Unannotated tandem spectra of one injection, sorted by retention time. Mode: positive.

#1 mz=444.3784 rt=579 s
large: 426.3729; 185.1357; 324.3990; 427.3359; 384.0667. medium: 416.4447; 325.3860; 386.2059; 359.2084; 409.0092; 270.2992; 301.1295; 285.2203; 361.9672.

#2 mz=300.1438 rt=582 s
large: 282.2620; 272.2937. medium: 283.2174; 271.3258; 226.1971. small: 239.8180; 270.2978; 173.0850; 224.2553; 228.0296; 199.2348; 243.0793; 200.1501; 189.2292.

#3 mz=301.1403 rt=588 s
large: 301.1414. small: 245.0786; 106.0651.

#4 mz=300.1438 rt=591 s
large: 282.3529. medium: 283.2665. small: 240.2325; 281.1364; 97.0369; 268.1367; 199.1849; 171.1285; 238.1799; 252.1905; 264.1664; 256.0168; 161.2089; 276.9172.

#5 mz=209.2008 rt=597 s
large: 149.1114; 191.0135; 167.0327. medium: 139.0991. small: 100.1330.

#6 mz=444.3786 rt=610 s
large: 185.1930; 426.3123; 324.3595; 270.2939. medium: 427.2819; 325.3665; 425.4236; 340.8037; 358.8802; 384.0782; 386.0188; 359.9499; 386.8281. small: 272.2706.

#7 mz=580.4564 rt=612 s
large: 265.1165; 562.5212. medium: 237.1063; 321.1988; 524.4229; 561.5217. small: 221.0601; 304.3413; 523.4084; 571.1704; 301.2035; 302.3458; 563.5657; 286.2581.

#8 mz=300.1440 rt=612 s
large: 282.2905; 283.2459; 272.3372; 243.1783. medium: 240.0739; 254.1776; 259.3205; 281.1227. small: 217.1346; 242.0294; 243.9354; 226.2225; 247.0048; 199.1279.

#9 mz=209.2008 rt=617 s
large: 149.0111; 191.0320; 167.0044. medium: 139.1247. small: 166.1623; 163.1241.

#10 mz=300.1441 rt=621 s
large: 282.2886. medium: 283.2098. small: 214.8792; 198.9520; 116.1394; 236.9973; 186.1441; 195.1812; 225.2485; 142.1082; 147.1661; 223.0247; 244.2301; 242.2891.

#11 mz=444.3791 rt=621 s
large: 185.1534.

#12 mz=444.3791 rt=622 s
large: 185.1276. small: 426.4052; 384.9836; 416.3019; 425.6837; 362.8496; 358.8013; 311.3496.

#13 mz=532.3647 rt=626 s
large: 119.0852; 513.4283. medium: 120.0881; 389.3394; 128.9531; 495.4178; 396.2881; 521.7808; 326.3870; 119.0612; 157.0914; 111.8824.

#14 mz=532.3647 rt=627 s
large: 514.4155; 513.4293; 486.4226; 515.3708; 495.3681; 447.1689. medium: 471.9420; 496.5035; 396.3049; 476.4372; 473.1189; 474.0855; 389.2077; 448.1486.

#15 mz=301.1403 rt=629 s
large: 282.3286; 283.1882; 244.9728. medium: 240.1759; 240.9444; 273.2784; 284.1710; 255.1816. small: 226.2098; 189.1558; 259.1298; 228.9767; 241.9901; 270.0716.

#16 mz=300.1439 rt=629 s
large: 282.2059. medium: 283.2055. small: 240.1009; 241.1989; 171.1115; 168.0925; 214.7694; 175.2270; 243.1004; 258.0762; 254.3039.

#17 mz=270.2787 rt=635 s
large: 252.2192; 253.1021; 211.1716. medium: 210.0943; 100.0471; 184.9852; 212.9691; 242.9373; 139.1163; 241.2900. small: 155.1030; 159.1184; 171.0062; 83.0616.

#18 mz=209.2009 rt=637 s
large: 148.9797; 191.0520; 167.0027. medium: 139.1691; 182.2042.

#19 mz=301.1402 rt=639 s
large: 268.2195; 269.3162. small: 283.2148; 240.7644; 282.3422; 272.2862; 245.0217; 189.0910.

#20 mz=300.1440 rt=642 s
large: 268.2357. small: 282.1774; 283.0901.

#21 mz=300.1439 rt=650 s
large: 282.2756; 283.1798; 239.9794; 168.1577. medium: 268.2189; 170.1864; 257.2904; 174.9601; 242.1262; 257.9565. small: 99.0852; 212.1278; 193.2252; 259.0198.

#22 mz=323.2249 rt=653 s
large: 323.2280. medium: 305.2091. small: 265.1302; 306.0370; 260.9065; 280.9900; 304.3232; 287.0226; 151.0953; 281.8792; 205.1807; 155.0646; 277.1105; 125.0956.

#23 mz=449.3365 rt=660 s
large: 431.4030; 389.1987; 391.0056. medium: 413.2149; 432.3320; 141.1384; 390.0667; 421.3573; 364.1324; 407.1775; 403.3842; 85.0430; 289.0276; 290.2779.

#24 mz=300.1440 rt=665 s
large: 239.8266; 282.2374; 283.1565; 241.8657; 240.8117. medium: 281.2126; 199.0918; 200.0966; 255.2829; 259.1867; 254.2820; 90.0246; 161.1546; 83.0927.

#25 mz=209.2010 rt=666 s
large: 191.0061; 148.9990; 167.0149. medium: 139.1094. small: 153.1478; 110.1142; 165.9886.

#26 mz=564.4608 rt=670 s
large: 270.2252; 546.3492. medium: 321.1680. small: 547.4029; 288.1903.

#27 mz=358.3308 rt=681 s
large: 358.3357; 298.2341. medium: 340.3531; 341.3600; 148.1849; 299.0320. small: 300.8110; 284.3131; 302.2106; 312.2367; 315.0525; 295.0909; 322.9659; 299.8574.

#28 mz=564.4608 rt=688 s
large: 270.2491; 546.4913. medium: 547.3581; 321.1895. small: 271.1939; 545.5181; 479.1380; 382.3728; 507.1412; 505.9545; 505.1435.

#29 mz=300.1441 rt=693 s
large: 282.2249; 272.3265; 283.2816; 258.1550; 265.2040; 225.2023; 215.0091. medium: 240.0782; 281.1437; 255.0733; 168.0057; 226.1951; 200.1539; 199.0851.

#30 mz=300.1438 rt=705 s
large: 282.2094; 283.3296; 240.1303. medium: 256.1085; 242.0110; 257.9800; 236.1513; 199.2123. small: 245.1766; 212.1992; 168.1097; 215.0214; 253.1769; 291.9632.

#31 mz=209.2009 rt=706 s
large: 149.1163; 191.0290; 167.0746. medium: 182.2100.

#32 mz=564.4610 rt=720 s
large: 564.4633; 270.2965. medium: 546.4702. small: 321.2149; 271.0777.

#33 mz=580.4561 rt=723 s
large: 580.4510; 270.2448. medium: 562.4516. small: 523.3277; 506.3532; 524.4266; 534.3882; 561.5454; 337.2215; 288.2673; 263.1725; 563.4267; 271.1553; 468.2276.

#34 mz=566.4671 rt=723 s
large: 566.4686; 271.2825; 270.2794. medium: 322.2098; 547.4565; 321.2064. small: 272.2859; 548.4588; 564.4533; 323.2124.

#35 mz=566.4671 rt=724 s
large: 547.5483; 322.3355. medium: 321.3455; 548.6058.

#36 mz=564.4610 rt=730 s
large: 270.2872; 546.4557. medium: 321.2204. small: 382.2692; 547.5055.

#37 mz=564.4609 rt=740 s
large: 564.4553; 270.2622. medium: 546.4556; 321.1889. small: 382.2023; 547.3273; 545.7018; 265.0862.

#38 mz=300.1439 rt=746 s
large: 272.3097; 282.2958; 240.1046; 283.1088. medium: 241.0751; 105.1359; 195.2428; 193.1171; 225.0023; 200.1005. small: 175.0959; 195.9814; 211.2084; 241.9554.

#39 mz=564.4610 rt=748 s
large: 564.4526; 270.3340. medium: 546.4521; 321.2078. small: 382.2495; 547.4022; 265.2655; 508.4244; 271.3084.

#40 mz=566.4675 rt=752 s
large: 566.4689; 271.2827; 270.2796. medium: 322.2100; 321.2066; 547.4568. small: 272.2860; 564.4598; 383.2628; 548.4600; 323.2125; 382.2592; 221.1176.

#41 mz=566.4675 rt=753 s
large: 547.5049; 322.2753; 321.2708. medium: 548.4680. small: 272.3322; 383.3145; 382.2901; 323.2809.

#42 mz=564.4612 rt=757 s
large: 270.2920; 546.4850. medium: 321.2003. small: 382.2726; 265.1162; 547.4195.

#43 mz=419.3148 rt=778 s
large: 275.0576; 127.1208; 293.1189. medium: 85.0967; 71.0896. small: 149.1067; 113.0663; 261.2096; 289.0807; 141.1134; 401.3023; 167.0009; 279.1469.

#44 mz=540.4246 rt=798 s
large: 270.2094. medium: 297.1357. small: 523.3127; 522.3099; 455.0659.

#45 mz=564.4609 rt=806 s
large: 508.4494; 270.3022. small: 546.4875; 507.7515; 321.2085; 265.1381.

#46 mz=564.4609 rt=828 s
large: 270.2753. medium: 508.3692; 546.4094. small: 265.2129; 221.1530; 321.1971.

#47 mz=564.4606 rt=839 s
large: 270.2547; 508.3804. medium: 546.4379. small: 265.1186; 507.4510; 221.1117; 547.2753.

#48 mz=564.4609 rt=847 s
large: 508.3869; 270.2801. medium: 546.4576; 507.4354. small: 265.1165; 536.4540; 237.2150; 509.0684; 288.3012; 450.3572.

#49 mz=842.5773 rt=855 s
large: 824.6950; 757.4919; 784.4725; 783.5097; 722.6102; 782.4005; 702.6475; 724.6126. medium: 825.5198; 780.7629; 762.6345; 662.4302; 726.6631; 823.9728.

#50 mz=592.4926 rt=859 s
large: 574.5690; 321.3491; 299.3707. medium: 575.4970. small: 265.7779; 382.3444.

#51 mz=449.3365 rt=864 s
large: 431.4315; 430.7802; 291.1627; 308.2188; 290.1449; 432.4495; 363.8827; 391.0992; 309.2510. medium: 289.1962; 405.0773; 389.0681; 85.0826; 403.4670.

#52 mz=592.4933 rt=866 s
large: 592.4926; 298.3129. medium: 574.5065. small: 321.2011; 299.3334; 575.4808.

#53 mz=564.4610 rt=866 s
large: 270.2714; 564.4531. medium: 508.3891; 546.4455; 265.1401. small: 221.1093; 321.1444; 507.4450.

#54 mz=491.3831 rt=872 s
large: 226.2527; 472.4131. medium: 473.4174; 291.1949; 244.2635; 227.2560; 242.2472. small: 219.1732; 292.1978; 164.9202; 128.9534; 243.2510; 371.1615; 191.1061.

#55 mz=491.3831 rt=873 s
large: 472.3853; 473.4036; 226.2382. medium: 483.0705. small: 474.3078; 291.2013; 244.2993; 455.3872; 431.0613; 227.2352; 433.1136; 371.2245; 446.6576; 378.2467.

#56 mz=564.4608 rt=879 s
large: 270.2854; 508.4045. medium: 546.4183; 507.6132; 265.1825. small: 237.1744; 536.4594; 509.0623; 288.2825.

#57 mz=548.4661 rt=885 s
large: 270.2383. medium: 219.1567; 492.3895. small: 305.1680; 530.4111; 272.2823; 354.2755.

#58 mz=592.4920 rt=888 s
large: 298.3533; 574.5085. medium: 321.2452. small: 299.2908; 575.4603; 382.2542; 265.2349.

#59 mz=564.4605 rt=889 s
large: 270.2792; 508.3934. medium: 546.4032; 507.4806; 265.0996. small: 547.4016; 237.1974; 536.4168; 321.0793; 509.3937; 221.1271.

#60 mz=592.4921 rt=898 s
large: 298.2973; 574.5124. medium: 321.1831. small: 575.5507; 536.4732; 382.2805.

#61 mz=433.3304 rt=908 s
large: 275.1220; 289.0691; 141.1437; 127.0983; 149.0031. medium: 293.1123; 307.1712; 320.9526; 322.9127; 99.0760. small: 416.2927; 415.4388; 351.2087; 373.1727.

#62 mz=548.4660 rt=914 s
large: 270.2706. medium: 219.1804; 305.1713. small: 492.3883; 530.4317.

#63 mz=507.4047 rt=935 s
large: 395.1309; 489.4372. medium: 462.4407; 498.8183; 283.0186; 423.1440; 448.4566; 450.1035; 253.1034; 461.8362. small: 488.3833; 477.4974; 449.1655; 490.2589.

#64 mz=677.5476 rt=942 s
large: 184.0732. medium: 185.0767; 186.0774.

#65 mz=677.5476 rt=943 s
large: 184.0161. medium: 185.0168; 658.5778. small: 186.0204; 659.6341.

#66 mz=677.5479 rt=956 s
large: 184.0732. medium: 185.0768; 186.0775.

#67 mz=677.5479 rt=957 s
large: 184.0225; 185.0145. medium: 659.5085; 186.0089. small: 617.3281; 658.8837; 666.9874; 660.3841.

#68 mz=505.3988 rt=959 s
large: 496.8651; 505.4019; 487.4433; 497.4896; 486.7531. medium: 445.1999; 447.0722; 469.2435; 445.9186; 488.4194; 282.9863; 447.7863; 329.1689; 420.9834.

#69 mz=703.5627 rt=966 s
large: 184.0699. medium: 184.9800; 684.5437. small: 685.5341; 186.0012.

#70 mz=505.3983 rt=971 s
large: 497.0460; 487.4952. medium: 445.2741; 488.7714. small: 446.3129; 447.3069; 329.2851; 421.4729; 496.0348; 475.5370; 283.1422; 466.1570; 187.0924; 362.3472.

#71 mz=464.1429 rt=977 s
large: 343.0146; 361.0255. medium: 431.0862; 149.0450; 264.2678; 342.0189; 236.2367; 341.0193. small: 360.0253; 324.9566; 151.0418; 184.0678; 162.7986; 240.2450.

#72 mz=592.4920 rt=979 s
large: 298.3028. medium: 536.3671; 574.4294. small: 265.1309; 299.0716; 221.1122.

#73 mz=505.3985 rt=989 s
large: 496.8894; 487.5092. medium: 497.5621; 488.4004; 447.3018; 446.3929; 445.1679. small: 371.2003; 463.1794; 378.8300; 462.3546; 464.2118; 498.2075; 265.3030.

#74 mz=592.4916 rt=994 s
large: 592.4931; 298.3344; 536.4549. medium: 574.4978; 535.6093. small: 265.1450; 564.5353; 237.1702; 537.3992; 316.3478.

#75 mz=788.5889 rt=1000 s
large: 184.0534; 771.6129. medium: 730.6612; 729.6870; 502.3337; 770.5049; 608.6480; 605.4410; 728.8500. small: 753.6461; 752.7738; 526.3135; 524.1815; 647.5791.

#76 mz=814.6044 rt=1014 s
large: 631.4684; 184.0729; 146.9816. medium: 609.4874; 755.4603. small: 95.0856; 371.3156; 782.0102; 337.3556; 297.8330; 456.8610; 403.8479; 120.1555; 466.4760.

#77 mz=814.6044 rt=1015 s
large: 755.5027. medium: 756.5976; 631.5263. small: 796.5531; 782.5901.

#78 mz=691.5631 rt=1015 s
large: 184.0732. medium: 185.0766; 186.0774. small: 124.9996.

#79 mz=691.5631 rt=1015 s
large: 184.0906. medium: 185.0015; 672.5771. small: 673.5519; 186.0367.

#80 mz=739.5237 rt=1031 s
large: 184.0732. medium: 119.0854; 146.9816. small: 557.4529; 535.4719; 598.4915; 124.9996; 556.4980; 185.0776; 681.4437.

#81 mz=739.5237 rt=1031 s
large: 679.4600; 598.5060; 184.0129; 680.5261; 681.5762. medium: 597.8868; 721.6101. small: 722.6105; 678.5674; 555.5868; 720.5463; 675.6588; 599.3007; 704.6127.

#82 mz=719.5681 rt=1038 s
large: 184.0489. medium: 595.4456; 701.4882.

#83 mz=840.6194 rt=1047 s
large: 782.5966; 781.4450. medium: 804.5834; 502.4041; 657.4151; 805.7084; 546.5299; 780.5795. small: 808.4728; 822.6831; 184.0385; 655.6055; 478.5477; 545.4953.

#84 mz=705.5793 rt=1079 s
large: 184.0726. medium: 184.9997; 686.5785. small: 687.5713; 186.0174.

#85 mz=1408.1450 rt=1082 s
large: 184.0734. medium: 185.0769; 124.9999. small: 98.9840; 186.0776.

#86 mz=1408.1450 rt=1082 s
large: 703.7852; 704.5549; 887.6729; 886.8109. medium: 705.4202; 888.5906. small: 706.4433; 889.5591; 718.6202; 685.6422; 686.6484; 717.6350.

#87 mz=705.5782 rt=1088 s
large: 184.0385. medium: 185.0296; 686.6227. small: 687.6172; 186.0678.

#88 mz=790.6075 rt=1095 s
large: 184.0201. medium: 732.5758; 610.5765; 649.5996; 731.5469. small: 628.7227; 524.3926; 526.3152; 772.3531; 754.6635; 612.5583; 476.3080; 730.9260; 504.3257.

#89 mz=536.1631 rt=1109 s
large: 281.0510; 415.0366; 299.0616; 149.0448. medium: 147.0656; 341.0176; 326.9658; 221.0843; 344.9764. small: 223.0635; 359.0283; 503.1073; 167.0554; 225.0428.

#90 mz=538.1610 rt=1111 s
large: 283.0481; 281.0508; 417.0343; 149.0446; 282.0512; 301.0587; 147.0654; 299.0615. medium: 343.0152; 328.9634; 300.0616; 151.0413; 221.0840; 416.0366.

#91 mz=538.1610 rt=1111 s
large: 521.0981; 505.0885. medium: 283.0278. small: 280.9997; 520.2078; 282.0670; 504.1926; 299.0529.

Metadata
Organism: Homo sapiens
Run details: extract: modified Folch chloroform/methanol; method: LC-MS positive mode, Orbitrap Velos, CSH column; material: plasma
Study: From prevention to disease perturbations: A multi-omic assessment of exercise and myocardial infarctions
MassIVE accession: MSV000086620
